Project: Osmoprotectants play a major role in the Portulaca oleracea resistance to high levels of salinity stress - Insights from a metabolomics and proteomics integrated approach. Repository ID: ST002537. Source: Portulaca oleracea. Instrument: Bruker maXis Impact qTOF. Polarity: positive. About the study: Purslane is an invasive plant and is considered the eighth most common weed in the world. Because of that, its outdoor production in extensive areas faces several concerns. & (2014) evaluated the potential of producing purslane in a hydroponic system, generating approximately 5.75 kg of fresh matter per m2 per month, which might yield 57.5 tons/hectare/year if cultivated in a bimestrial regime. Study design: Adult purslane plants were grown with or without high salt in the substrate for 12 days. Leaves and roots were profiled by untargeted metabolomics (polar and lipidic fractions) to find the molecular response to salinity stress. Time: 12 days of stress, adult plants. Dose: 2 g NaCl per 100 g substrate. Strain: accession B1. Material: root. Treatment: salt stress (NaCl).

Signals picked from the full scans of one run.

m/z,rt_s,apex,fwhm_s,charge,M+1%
421.1,922,1.2e3,3,-,-
340.3,922,2.3e3,19,-,-
573.4,923,1.5e3,2,-,-
399.3,923,1.4e3,1,-,-
310.3,923,1.2e3,2,-,-
268.1,924,1.4e3,2,-,-
567.3,924,2.3e3,5,-,-
523.5,924,2.2e3,22,-,-
228.2,924,1.9e3,2,-,-
317.3,924,1.8e3,15,-,-
370.3,924,2.1e3,6,-,-
485.3,924,1.8e3,5,-,-
550.9,924,1.7e3,12,-,-
361.3,924,1.6e3,4,-,-
529.4,924,1.5e3,4,-,-
429.3,925,2.4e3,6,-,-
479.3,925,1.7e3,4,-,-
435.3,925,1.4e3,14,-,-
195.1,925,1.4e3,5,-,-
414.3,925,2.3e3,5,-,-
226.2,925,2.1e3,31,-,-
353.3,925,1.6e3,6,-,-
271.2,925,1.5e3,3,-,-
391.2,925,1.5e3,5,-,-
283.2,925,1.4e3,5,-,-
393.3,926,1.9e3,4,-,-
349.2,926,1.4e3,4,-,-
399.3,926,1.4e3,5,-,-
100.1,927,2.4e3,42,-,-
384.3,927,1.9e3,15,-,-
403.2,927,1.7e3,3,-,-
228.2,927,2.4e3,3,-,-
341.3,928,2.2e3,17,-,-
237.2,928,1.5e3,2,-,-
385.3,929,2.0e3,10,-,-
284.3,929,1.8e3,5,-,-
477.8,929,1.4e3,14,-,-
393.3,929,1.6e3,3,-,-
228.2,930,1.4e3,2,-,-
585.4,930,1.3e3,5,-,-
